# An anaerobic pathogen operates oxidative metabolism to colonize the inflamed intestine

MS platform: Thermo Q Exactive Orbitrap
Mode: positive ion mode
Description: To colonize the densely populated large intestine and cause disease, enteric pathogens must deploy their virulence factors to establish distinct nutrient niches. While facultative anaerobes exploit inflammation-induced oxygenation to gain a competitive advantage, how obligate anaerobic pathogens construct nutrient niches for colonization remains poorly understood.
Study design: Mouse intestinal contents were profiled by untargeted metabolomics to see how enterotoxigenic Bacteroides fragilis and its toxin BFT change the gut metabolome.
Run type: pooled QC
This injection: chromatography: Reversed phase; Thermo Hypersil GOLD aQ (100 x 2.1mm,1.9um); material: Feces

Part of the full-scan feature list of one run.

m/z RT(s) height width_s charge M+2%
231.0976 71 1.9e6 5 - -
231.1339 71 1.1e6 5 - -
218.1024 71 7.2e5 9 - -
233.0768 71 6.9e5 3 - -
244.0451 71 4.4e5 10 - -
220.1181 71 4.3e5 10 - -
256.0928 73 1.9e6 4 - -
215.1391 73 9.2e5 4 - -
291.0823 73 7.2e5 3 - -
259.0924 73 3.2e5 5 - -
113.0344 74 1.9e6 7 - -
254.1246 74 1.1e6 6 - -
226.0921 74 4.1e5 8 - -
176.0555 75 9.6e5 5 - -
208.0639 76 2.1e6 5 - -
210.0609 76 8.6e5 6 - -
256.1292 76 6.7e5 6 - -
325.1424 76 3.6e5 5 - -
98.5122 77 1.1e6 12 - -
140.0343 77 9.0e5 8 - -
153.0408 77 7.6e5 5 - -
334.1130 77 5.0e5 5 - -
254.1135 77 4.8e5 6 - -
168.0656 78 2.4e6 13 1 -
150.0552 78 9.2e5 12 - -
113.9637 78 8.6e5 15 - -
289.1394 78 7.7e5 6 - -
106.0863 78 5.3e5 11 - -
182.9853 80 5.6e5 18 - -
90.5262 80 5.4e5 12 - -
99.0555 80 4.7e5 130 - -
188.0555 80 4.7e5 9 - -
222.6558 81 9.1e5 6 - -
228.1457 81 7.0e5 5 - -
158.9615 81 3.3e5 9 - -
282.1196 82 2.5e6 6 - -
158.1177 82 7.7e5 4 - -
274.1873 82 5.3e5 5 - -
294.1447 82 5.0e5 4 - -
334.1243 84 2.4e6 4 - -
105.0680 84 2.3e6 4 - -
128.0706 84 1.3e6 4 - -
507.1572 84 8.2e5 5 - -
331.1611 84 2.7e6 4 - -
302.1346 84 2.6e6 4 - -
359.1922 84 2.5e6 4 - -
388.2553 84 2.5e6 2 - -
254.0884 84 2.4e6 2 - -
374.2397 84 2.4e6 4 - -
244.1292 84 2.3e6 4 - -
256.1292 84 2.3e6 4 - -
446.1519 84 2.3e6 2 1 -
345.1767 84 2.3e6 2 - -
102.0915 84 2.2e6 4 - -
285.1557 84 2.2e6 4 - -
331.1245 84 2.2e6 4 - -
201.6267 84 2.1e6 2 - -
86.0968 84 2.1e6 4 - -
186.1183 84 2.1e6 2 - -
173.1286 84 2.1e6 4 - -
290.1348 84 2.1e6 4 - -
389.2391 84 2.0e6 2 - -
286.1396 84 1.9e6 4 - -
231.1340 84 1.9e6 4 - -
294.6893 84 1.9e6 2 - -
216.6264 84 1.9e6 3 - -
146.0925 84 1.8e6 4 - -
273.1194 84 1.8e6 5 - -
126.0550 84 1.8e6 4 - -
264.1343 84 1.7e6 4 - -
147.1129 84 1.6e6 4 - -
343.1611 84 1.6e6 7 - -
258.1451 84 1.6e6 3 - -
154.0976 84 1.5e6 2 - -
192.1596 84 1.5e6 4 - -
296.0989 84 1.5e6 4 - -
112.0392 84 1.5e6 6 - -
318.1295 84 1.4e6 4 - -
102.0551 84 1.3e6 3 - -
171.1129 84 1.2e6 2 - -
274.1397 84 1.2e6 4 - -
138.0430 84 1.2e6 6 - -
305.1345 84 1.2e6 9 - -
242.1134 84 1.1e6 4 - -
287.1349 84 1.1e6 3 - -
172.1199 84 1.1e6 3 - -
404.2143 84 1.1e6 4 - -
310.1761 84 1.1e6 4 - -
190.1186 84 1.1e6 3 - -
272.6580 84 1.0e6 5 2 -
262.1399 84 1.0e6 4 - -
244.0930 84 1.0e6 4 - -
174.1127 84 9.8e5 4 - -
348.1401 84 9.8e5 6 - -
280.1390 84 9.8e5 5 - -
347.1561 84 9.7e5 4 - -
210.0619 84 9.7e5 5 - -
356.1926 84 9.5e5 3 - -
112.0505 84 9.5e5 4 - -
316.6836 84 9.4e5 2 - -
